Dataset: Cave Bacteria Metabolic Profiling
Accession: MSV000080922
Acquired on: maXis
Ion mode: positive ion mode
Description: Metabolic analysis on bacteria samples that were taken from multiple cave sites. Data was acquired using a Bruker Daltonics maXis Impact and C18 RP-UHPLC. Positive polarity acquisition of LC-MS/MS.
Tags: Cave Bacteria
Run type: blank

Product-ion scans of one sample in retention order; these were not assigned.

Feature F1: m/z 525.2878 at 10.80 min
79.1107:6 95.0660:6 125.0949:7 149.1326:6 164.0762:9 167.1793:6 172.0967:8 173.0986:6 184.8922:6 186.0910:7 205.1950:6 210.0844:6 254.1064:7 283.1774:7 284.2756:7 301.1388:10 302.1366:9 306.2414:7 317.9312:6 319.2937:6 363.3663:6 371.2370:6 381.3278:6 385.2038:7 387.2351:12 401.1127:6 402.1186:6 439.8421:8 440.9535:7 441.3542:8 461.4434:6 478.8252:7 479.3865:6 488.2799:6 522.1515:7 525.2855:100

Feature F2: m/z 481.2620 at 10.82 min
105.0689:8 117.0685:8 121.1009:6 122.9256:8 146.0728:6 167.0790:6 168.1496:8 169.1331:6 170.1118:7 172.0975:17 173.1380:6 200.0256:9 223.0448:9 240.0855:6 242.8549:7 249.0178:8 253.1187:6 256.2720:8 261.2185:8 265.8329:6 283.1740:7 291.2759:7 311.0711:7 332.1797:6 344.2209:6 344.9035:7 346.0969:8 375.3656:8 394.3041:7 435.2740:7 439.2727:8 441.3029:11 479.2271:13 479.3087:11 479.4342:8 481.2624:100

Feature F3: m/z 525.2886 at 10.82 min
148.9869:9 149.0597:9 167.1433:8 172.0774:7 172.0969:8 173.1064:8 184.8937:10 190.8996:7 193.0120:8 197.1292:10 219.1110:9 224.1506:11 228.9015:8 253.1187:8 254.1001:8 290.2252:8 295.1597:8 296.0962:7 303.1532:10 306.9235:9 307.2544:8 335.2809:9 345.3060:9 348.2599:10 361.2739:13 382.2054:10 383.3255:8 416.2558:9 432.8926:8 439.8521:9 448.7136:8 477.3517:9 516.9318:10 522.3416:7 522.5963:12 525.2888:100

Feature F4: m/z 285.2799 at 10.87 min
93.0687:45 105.0707:37 106.0656:40 107.0876:37 109.1007:44 119.0846:37 121.0997:36 131.0826:42 133.0961:65 135.0864:42 137.0907:37 144.0904:42 145.1063:40 145.1829:37 159.0789:39 160.1156:40 161.1258:38 162.1342:44 173.1315:37 174.1437:42 176.1351:40 177.1300:49 185.0080:37 187.1094:40 191.1772:38 199.1103:63 199.1407:43 201.1290:100 211.1317:39 212.8827:50 215.1393:54 222.8580:43 229.1182:38 238.1755:38 240.0412:37 283.2099:58

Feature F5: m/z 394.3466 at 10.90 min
96.8770:5 107.9636:4 117.0685:4 131.0856:5 134.0963:38 135.0941:4 137.1349:6 139.0724:5 142.1190:4 145.0894:4 149.0379:4 161.1258:5 163.1532:6 172.0957:13 189.0886:4 193.1612:4 194.7919:6 195.1027:4 199.1102:4 224.1417:4 254.0985:5 281.2039:4 305.2856:6 308.2205:4 312.8196:4 314.3227:5 323.2575:6 326.2256:4 347.2878:4 348.1488:7 349.2512:7 349.3404:4 350.1657:4 392.2864:6 392.3607:4 394.3456:100

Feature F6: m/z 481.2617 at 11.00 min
97.1059:6 121.1030:8 121.1446:7 122.1048:5 125.1326:7 127.0724:6 137.1301:5 163.1454:6 172.0967:12 176.0900:6 184.8887:8 186.8943:5 197.1876:5 239.2377:6 254.1219:5 256.1954:5 284.8117:6 307.2576:5 326.1530:5 345.0582:8 348.8682:6 350.0685:7 362.1695:5 368.1101:6 371.3246:6 382.2905:5 419.2130:5 420.2026:7 441.2994:5 443.0550:6 444.0597:5 466.2977:6 469.6518:8 479.2335:8 479.2787:10 481.2620:100

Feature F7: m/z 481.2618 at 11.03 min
74.9707:5 124.9370:8 147.1148:8 152.9975:6 159.0883:6 172.0947:15 183.0743:7 184.8890:7 189.1731:9 194.1430:6 212.0567:5 214.1198:6 247.1266:6 254.0904:8 296.9072:5 299.1962:5 324.8012:6 333.3326:6 339.2488:6 357.8436:6 392.3524:8 413.2841:9 414.3071:7 414.9304:7 417.3635:8 422.3611:6 433.2895:6 434.2872:7 456.4053:9 461.4207:7 474.6538:7 478.2204:7 479.2658:7 479.3363:5 479.4165:6 481.2642:100

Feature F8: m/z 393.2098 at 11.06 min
121.0221:8 128.0648:10 133.0983:9 135.1194:8 149.0234:15 149.0912:8 150.0247:8 151.0344:11 153.0565:9 158.9655:9 162.9653:10 165.1268:8 172.0972:14 184.8874:13 185.8885:12 192.0796:8 211.0968:7 211.1474:7 226.0801:12 228.1471:9 251.1301:8 255.8648:8 265.1073:8 272.1378:7 289.1762:9 311.1516:9 326.2609:10 333.2980:10 333.3254:10 358.1107:7 365.1834:8 375.3230:9 379.1685:7 391.2469:7 391.2812:7 393.2073:100

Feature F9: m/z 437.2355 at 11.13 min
105.0323:7 109.1027:10 127.0727:6 157.9873:9 161.1360:12 182.8944:7 184.8875:21 184.9270:9 186.8866:7 187.0578:7 198.0795:8 200.8617:8 202.1710:6 215.8806:6 225.9819:8 230.0490:7 252.8755:11 271.2471:5 277.2051:7 282.1249:9 296.9222:7 299.2792:8 323.3489:7 343.2115:6 346.8410:8 360.1379:6 361.2780:6 365.7616:8 376.2061:6 377.3520:10 389.2644:7 390.2809:6 423.4166:8 434.2922:10 434.3421:13 437.2354:100

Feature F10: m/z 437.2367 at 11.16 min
109.1005:6 138.0956:4 141.0711:6 142.9353:4 144.0783:4 146.0127:6 149.0237:11 150.0253:6 158.0896:5 163.0009:5 169.1202:4 174.0439:5 177.0728:5 177.1292:5 179.1074:5 184.8876:18 186.1045:6 211.1373:6 214.2508:4 225.1248:5 249.2280:6 258.9392:5 259.1472:6 269.0121:5 285.1174:5 313.1677:5 336.9792:5 338.1771:4 379.4473:5 389.2953:4 391.2784:7 391.3462:4 417.3353:5 435.2118:6 435.2910:6 437.2364:100

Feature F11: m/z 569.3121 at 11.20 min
158.0770:13 158.9818:10 162.9906:9 168.0979:12 172.0929:12 184.8895:15 210.0381:10 213.0536:9 215.1040:9 226.9492:21 227.8739:9 233.9148:10 272.0164:8 279.8519:11 281.3236:10 284.8225:11 289.0139:10 301.0419:11 312.8333:9 348.7941:13 351.2448:9 371.2136:9 383.2746:10 386.9375:8 402.2616:11 404.7493:13 406.7433:9 417.1279:10 431.3835:9 451.2390:8 495.3636:13 521.3564:8 546.8650:10 549.4060:15 567.4103:10 569.3132:100

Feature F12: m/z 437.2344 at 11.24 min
71.9333:8 92.0436:8 109.0963:8 116.0534:8 149.0185:8 149.1326:8 158.9631:8 167.0328:8 172.1006:11 175.0735:8 175.1524:5 184.8901:40 185.8898:16 186.8864:8 195.1166:5 198.0066:6 207.1730:11 242.9820:8 252.8784:8 261.1029:6 270.8868:7 280.1615:6 301.2871:7 351.8713:8 384.7981:5 389.3542:9 393.2076:7 397.3098:6 399.1067:8 400.2790:6 411.0930:6 414.1860:9 417.2460:5 419.3642:5 435.2284:8 437.2349:100
